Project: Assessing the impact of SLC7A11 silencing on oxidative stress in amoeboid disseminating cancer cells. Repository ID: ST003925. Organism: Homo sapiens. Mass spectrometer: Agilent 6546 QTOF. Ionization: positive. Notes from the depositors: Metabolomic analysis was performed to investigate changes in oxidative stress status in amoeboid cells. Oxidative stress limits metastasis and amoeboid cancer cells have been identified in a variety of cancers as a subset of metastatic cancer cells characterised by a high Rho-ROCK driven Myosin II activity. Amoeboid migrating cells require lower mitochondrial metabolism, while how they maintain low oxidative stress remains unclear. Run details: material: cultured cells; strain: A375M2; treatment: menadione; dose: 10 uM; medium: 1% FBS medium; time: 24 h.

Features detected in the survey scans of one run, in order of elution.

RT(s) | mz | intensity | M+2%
743 | 1278.435 | 1.4e4 | -
743 | 1159.584 | 1.4e4 | -
743 | 1485.454 | 1.4e4 | -
743 | 1304.642 | 1.3e4 | -
743 | 932.928 | 1.3e4 | -
743 | 1282.658 | 1.3e4 | -
743 | 1157.799 | 1.3e4 | -
743 | 1280.286 | 1.2e4 | -
743 | 1463.598 | 1.2e4 | -
743 | 1024.320 | 1.2e4 | -
743 | 852.026 | 1.2e4 | -
743 | 1485.611 | 1.2e4 | -
743 | 1463.176 | 1.2e4 | -
743 | 1135.475 | 1.2e4 | -
743 | 1304.520 | 1.2e4 | -
743 | 1028.520 | 1.1e4 | -
743 | 1485.173 | 1.1e4 | -
743 | 1302.650 | 1.1e4 | -
743 | 1046.124 | 1.1e4 | -
743 | 1281.159 | 1.1e4 | -
743 | 1043.728 | 1.1e4 | -
743 | 1138.030 | 1.1e4 | -
743 | 1042.319 | 1.1e4 | -
743 | 1277.275 | 1.1e4 | -
743 | 931.294 | 1.1e4 | -
743 | 1465.886 | 1.0e4 | -
743 | 1028.624 | 1.0e4 | -
743 | 1026.737 | 1.0e4 | -
743 | 1302.530 | 9.9e3 | -
743 | 1142.680 | 9.8e3 | -
743 | 1465.741 | 9.6e3 | -
743 | 1162.351 | 9.6e3 | -
743 | 1162.245 | 9.3e3 | -
743 | 1162.127 | 9.2e3 | -
743 | 935.197 | 9.1e3 | -
743 | 1160.131 | 9.0e3 | -
743 | 1158.354 | 9.0e3 | -
743 | 930.210 | 8.8e3 | -
743 | 855.432 | 8.7e3 | -
743 | 1466.034 | 8.6e3 | -
743 | 1286.034 | 8.0e3 | -
743 | 1142.697 | 8.0e3 | -
743 | 1463.896 | 7.7e3 | -
743 | 947.471 | 6.7e3 | -
744 | 931.571 | 3.5e4 | -
744 | 929.389 | 3.4e4 | -
744 | 1022.127 | 2.7e4 | -
744 | 931.845 | 2.7e4 | 42
744 | 1460.607 | 2.5e4 | -
744 | 1138.251 | 2.4e4 | -
744 | 931.754 | 2.4e4 | -
744 | 1277.406 | 2.3e4 | -
744 | 1280.405 | 2.0e4 | -
744 | 1140.801 | 2.0e4 | -
744 | 852.276 | 2.0e4 | -
744 | 1460.750 | 1.9e4 | -
744 | 1026.325 | 1.9e4 | -
744 | 1299.654 | 1.9e4 | -
744 | 929.298 | 1.8e4 | -
744 | 190.083 | 1.8e4 | -
744 | 933.484 | 1.8e4 | -
744 | 933.113 | 1.7e4 | -
744 | 1157.908 | 1.7e4 | -
744 | 1026.124 | 1.6e4 | -
744 | 1023.029 | 1.6e4 | -
744 | 1026.428 | 1.6e4 | -
744 | 933.295 | 1.5e4 | -
744 | 852.443 | 1.5e4 | -
744 | 1158.024 | 1.4e4 | -
744 | 1155.252 | 1.4e4 | -
744 | 1282.401 | 1.4e4 | -
744 | 1159.800 | 1.4e4 | -
744 | 855.520 | 1.3e4 | -
744 | 932.026 | 1.2e4 | -
744 | 1463.319 | 1.2e4 | -
744 | 1159.912 | 1.2e4 | -
744 | 1300.277 | 1.2e4 | -
744 | 933.205 | 1.2e4 | -
744 | 1159.691 | 1.2e4 | -
744 | 1139.907 | 1.2e4 | -
744 | 1039.823 | 1.2e4 | -
744 | 1159.571 | 1.2e4 | -
744 | 1485.326 | 1.1e4 | -
744 | 1302.509 | 1.1e4 | -
744 | 1022.027 | 1.1e4 | -
744 | 1135.962 | 1.1e4 | -
744 | 1028.717 | 1.1e4 | -
744 | 1466.453 | 1.1e4 | -
744 | 1160.252 | 1.1e4 | -
744 | 1159.678 | 1.1e4 | -
744 | 1023.045 | 1.1e4 | -
744 | 1142.576 | 1.0e4 | -
744 | 1302.778 | 1.0e4 | -
744 | 1044.122 | 1.0e4 | -
744 | 1025.237 | 1.0e4 | -
744 | 1463.473 | 1.0e4 | -
744 | 935.465 | 1.0e4 | -
744 | 1488.465 | 9.9e3 | -
744 | 1143.238 | 9.7e3 | -
744 | 1044.212 | 9.7e3 | -
744 | 1485.593 | 9.6e3 | -
744 | 1466.466 | 9.6e3 | -
744 | 1043.821 | 9.2e3 | -
744 | 1485.745 | 9.2e3 | -
744 | 1488.445 | 9.2e3 | -
744 | 1143.257 | 9.2e3 | -
744 | 1043.914 | 9.1e3 | -
744 | 945.746 | 9.1e3 | -
744 | 1299.397 | 9.0e3 | -
744 | 1142.795 | 8.9e3 | -
744 | 945.759 | 8.8e3 | -
744 | 1046.112 | 8.8e3 | -
744 | 947.656 | 8.6e3 | -
744 | 935.761 | 8.6e3 | -
744 | 1302.637 | 8.6e3 | -
744 | 1039.727 | 8.4e3 | -
744 | 1046.012 | 7.9e3 | -
744 | 949.021 | 7.6e3 | -
745 | 372.147 | 3.3e4 | -
745 | 1299.790 | 1.8e4 | -
745 | 1140.134 | 1.6e4 | -
745 | 1025.121 | 1.5e4 | -
745 | 1155.803 | 1.5e4 | -
745 | 1140.022 | 1.4e4 | -
745 | 1304.399 | 1.3e4 | -
745 | 1042.217 | 1.2e4 | -
745 | 1136.076 | 1.2e4 | -
745 | 1042.424 | 1.2e4 | -
745 | 1282.273 | 1.1e4 | -
745 | 1039.925 | 1.1e4 | -
745 | 1155.372 | 1.1e4 | -
745 | 1459.916 | 1.1e4 | -
745 | 1152.138 | 1.0e4 | -
745 | 945.383 | 9.8e3 | -
745 | 1142.914 | 9.5e3 | -
745 | 1282.541 | 9.4e3 | -
745 | 935.660 | 9.4e3 | -
745 | 1024.333 | 9.0e3 | -
745 | 1463.733 | 8.9e3 | -
745 | 1485.028 | 8.8e3 | -
745 | 1285.403 | 6.3e3 | -
746 | 1478.035 | 1.8e4 | -
746 | 1293.928 | 1.5e4 | -
746 | 1304.772 | 1.3e4 | -
746 | 1304.660 | 1.1e4 | -
746 | 1169.358 | 1.1e4 | -
746 | 1022.139 | 1.1e4 | -
746 | 1140.153 | 9.7e3 | -
746 | 1152.696 | 9.4e3 | -
746 | 1299.536 | 9.2e3 | -
746 | 940.664 | 8.2e3 | -
746 | 945.212 | 7.5e3 | -
746 | 935.688 | 6.9e3 | -
746 | 1478.761 | 6.9e3 | -
746 | 1307.397 | 6.8e3 | -
747 | 1293.664 | 2.7e4 | -
747 | 940.941 | 2.0e4 | -
747 | 243.275 | 1.9e4 | -
747 | 1037.233 | 1.9e4 | -
747 | 1037.334 | 1.8e4 | -
747 | 1152.367 | 1.7e4 | -
747 | 1294.039 | 1.6e4 | -
747 | 940.752 | 1.5e4 | -
747 | 1296.413 | 1.2e4 | -
747 | 1315.391 | 1.1e4 | -
747 | 1296.284 | 1.1e4 | -
747 | 862.695 | 1.0e4 | -
747 | 1293.021 | 1.0e4 | -
747 | 1478.617 | 9.6e3 | -
747 | 1039.323 | 8.7e3 | -
747 | 1154.354 | 8.5e3 | -
747 | 1035.628 | 8.4e3 | -
747 | 943.295 | 8.1e3 | -
747 | 1481.175 | 8.0e3 | -
747 | 944.845 | 7.8e3 | -
747 | 1038.729 | 7.2e3 | -
747 | 1282.411 | 7.0e3 | -
747 | 862.864 | 6.8e3 | -
748 | 1034.932 | 3.5e4 | -
748 | 1035.135 | 2.9e4 | -
748 | 1035.033 | 2.8e4 | -
748 | 1034.833 | 2.7e4 | -
748 | 1293.287 | 2.4e4 | -
748 | 941.031 | 2.3e4 | -
748 | 1149.590 | 2.2e4 | -
748 | 940.848 | 2.2e4 | -
748 | 425.378 | 2.1e4 | -
748 | 941.218 | 1.9e4 | -
748 | 1293.305 | 1.7e4 | -
748 | 1478.323 | 1.7e4 | -
748 | 1152.469 | 1.7e4 | -
748 | 1024.414 | 1.4e4 | -
748 | 1152.586 | 1.4e4 | -
748 | 1315.410 | 1.4e4 | -
748 | 1315.521 | 1.3e4 | -
748 | 1296.032 | 1.2e4 | -
748 | 1294.060 | 1.1e4 | -
748 | 943.210 | 1.1e4 | -
748 | 1149.471 | 1.1e4 | -
748 | 1315.536 | 1.1e4 | -
